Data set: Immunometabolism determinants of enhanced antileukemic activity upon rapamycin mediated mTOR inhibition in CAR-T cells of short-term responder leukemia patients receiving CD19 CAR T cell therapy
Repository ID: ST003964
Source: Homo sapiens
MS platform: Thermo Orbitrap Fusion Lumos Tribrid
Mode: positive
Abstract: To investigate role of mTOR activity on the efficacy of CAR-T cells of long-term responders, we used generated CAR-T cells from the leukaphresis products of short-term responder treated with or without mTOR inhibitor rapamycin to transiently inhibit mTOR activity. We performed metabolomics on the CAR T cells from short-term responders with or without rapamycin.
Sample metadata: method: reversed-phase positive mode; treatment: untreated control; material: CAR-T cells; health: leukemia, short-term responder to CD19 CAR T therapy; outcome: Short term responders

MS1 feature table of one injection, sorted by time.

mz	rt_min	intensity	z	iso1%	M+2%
158.9613	6.08	4.3e6	-	-	-
163.9403	6.08	2.2e6	-	-	-
139.9822	6.15	3.8e6	-	-	-
135.9454	6.67	2.8e6	-	-	-
372.1016	6.73	1.5e7	-	-	-
355.0699	6.73	9.6e6	-	-	-
141.9586	6.80	3.5e6	-	-	-
158.9613	6.81	3.8e6	-	-	-
116.9662	6.82	3.2e6	-	-	-
135.9453	6.83	2.7e6	-	-	-
158.9613	6.94	3.9e6	-	-	-
139.9822	6.94	3.7e6	-	-	-
373.0983	6.99	7.8e6	-	-	-
297.0827	7.00	2.3e6	-	-	-
135.9454	7.01	2.8e6	1	2	-
158.9613	7.03	3.9e6	-	-	-
141.9586	7.16	3.4e6	-	-	-
118.9426	7.26	2.1e6	-	-	-
163.9403	7.37	2.2e6	-	-	-
158.9613	7.45	3.7e6	-	-	-
116.9662	7.45	3.2e6	-	-	-
311.1320	7.45	2.7e6	1	16	-
329.1424	7.46	4.9e6	-	-	-
135.9454	7.46	2.7e6	-	-	-
163.9402	7.46	2.2e6	-	-	-
163.9403	7.50	2.1e6	-	-	-
223.0638	7.59	4.8e6	-	-	-
371.1011	7.71	4.3e7	-	-	-
158.9613	7.93	4.8e6	-	-	-
141.9586	7.94	3.9e6	-	-	-
158.9613	8.01	5.4e6	-	-	-
158.9613	8.07	5.4e6	-	-	-
141.9586	8.07	4.4e6	-	-	-
113.9637	8.18	1.9e6	-	-	-
139.9822	8.29	6.6e6	-	-	-
158.9613	8.36	6.3e6	-	-	-
158.9613	8.55	5.8e6	-	-	-
158.9613	8.64	5.8e6	-	-	-
158.9613	8.70	5.9e6	-	-	-
113.9637	8.70	2.2e6	-	-	-
